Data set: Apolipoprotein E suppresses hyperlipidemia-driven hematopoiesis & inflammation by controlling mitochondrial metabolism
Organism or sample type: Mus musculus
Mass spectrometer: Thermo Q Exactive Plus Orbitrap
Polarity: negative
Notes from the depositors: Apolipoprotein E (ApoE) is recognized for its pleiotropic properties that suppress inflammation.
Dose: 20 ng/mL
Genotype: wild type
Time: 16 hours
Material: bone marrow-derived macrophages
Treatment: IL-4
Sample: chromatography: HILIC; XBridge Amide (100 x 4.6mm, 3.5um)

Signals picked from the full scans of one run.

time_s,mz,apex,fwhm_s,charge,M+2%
176,149.0097,1.9e5,15,-,-
176,135.0202,1.8e5,63,-,-
176,377.2374,1.8e5,8,-,-
176,387.0983,1.4e5,10,-,-
176,469.2842,1.4e5,7,-,-
176,287.1430,1.2e5,7,-,-
176,671.2702,1.0e5,7,-,-
176,363.1266,1.0e5,12,-,-
176,282.9486,9.5e4,7,-,-
176,132.0569,9.0e4,22,-,-
176,143.0365,8.9e4,46,-,-
176,265.1364,7.3e4,7,-,-
176,125.9002,7.3e4,17,-,-
176,407.1886,7.2e4,7,-,-
176,156.0670,6.4e4,17,-,-
178,223.0286,9.0e5,12,-,-
178,132.9004,8.6e5,13,-,-
178,240.0589,8.3e5,10,1,-
178,819.5239,8.2e5,8,1,-
178,349.2062,7.9e5,7,1,-
178,462.0686,7.0e5,8,1,-
178,225.0623,6.3e5,12,-,-
178,166.0407,4.5e5,12,-,-
178,249.1499,4.1e5,10,-,-
178,821.5384,4.0e5,10,1,-
178,397.2275,3.5e5,7,-,-
178,266.0793,3.2e5,70,-,-
178,653.3047,3.1e5,10,1,-
178,817.5083,2.5e5,7,-,-
178,795.5243,2.4e5,7,-,-
178,153.8689,2.2e5,10,-,-
178,155.8659,1.6e5,8,-,-
178,215.0387,1.5e5,13,-,-
178,455.2691,1.3e5,8,-,-
178,299.0813,1.1e5,8,-,-
178,224.0280,1.1e5,15,-,-
178,426.9689,1.0e5,8,-,-
178,225.0255,1.0e5,10,-,-
178,290.9973,9.7e4,8,-,-
178,218.9864,9.3e4,13,-,-
178,353.0502,8.4e4,12,-,-
178,262.9763,8.2e4,8,-,-
178,226.0615,8.0e4,8,-,-
178,304.0523,7.8e4,18,-,-
179,467.3059,1.7e5,8,-,-
179,349.1701,1.5e5,10,-,-
179,138.8903,1.3e5,12,-,-
179,373.0977,1.3e5,8,-,-
179,441.2535,1.3e5,7,-,-
179,134.8896,1.2e5,10,-,-
179,275.0361,1.2e5,124,-,-
179,793.5093,1.1e5,7,-,-
179,240.0153,1.1e5,10,-,-
179,404.1512,1.0e5,12,-,-
179,773.5399,1.0e5,8,-,-
179,409.1466,9.8e4,8,-,-
179,398.1051,9.2e4,8,-,-
179,499.2949,7.5e4,7,-,-
179,323.1695,6.9e4,7,-,-
179,134.9371,5.3e4,7,-,-
181,343.1709,1.2e6,7,1,-
181,294.0657,1.1e6,13,1,-
181,388.1564,6.9e5,10,1,-
181,230.9972,6.7e5,12,-,-
181,194.9062,4.0e5,8,-,-
181,198.8613,2.8e5,12,-,-
181,219.1757,2.7e5,12,-,-
181,169.8342,2.3e5,13,-,-
181,167.8371,2.1e5,13,-,-
181,237.1171,1.9e5,10,-,-
181,547.2616,1.4e5,8,-,-
181,293.1435,1.3e5,12,-,-
181,226.0184,1.3e5,7,-,-
181,163.8407,1.3e5,5,-,-
181,197.0207,1.0e5,13,-,-
181,162.8427,9.6e4,12,-,-
181,164.8398,9.4e4,12,-,-
181,305.2162,9.1e4,7,-,-
181,165.8376,8.6e4,8,-,-
181,315.1282,7.9e4,18,-,-
183,212.9796,1.1e6,10,-,-
183,365.1405,7.7e5,8,1,-
183,252.0738,7.0e5,8,-,-
183,214.0725,4.9e5,8,-,-
183,297.2077,4.5e5,12,1,-
183,335.1179,4.3e5,8,-,-
183,221.1551,4.0e5,8,-,-
183,223.1013,3.4e5,10,-,-
183,196.8642,3.0e5,12,-,-
183,390.2407,2.6e5,8,-,-
183,233.1550,2.4e5,10,-,-
183,321.1749,1.6e5,12,-,-
183,203.0024,1.3e5,15,-,-
183,245.1033,1.3e5,10,-,-
183,335.1541,1.3e5,8,-,-
183,223.0650,1.1e5,8,-,-
183,344.0140,1.1e5,8,-,-
183,200.8582,9.7e4,8,-,-
183,79.9570,9.0e4,27,-,-
183,171.8320,8.6e4,18,-,-
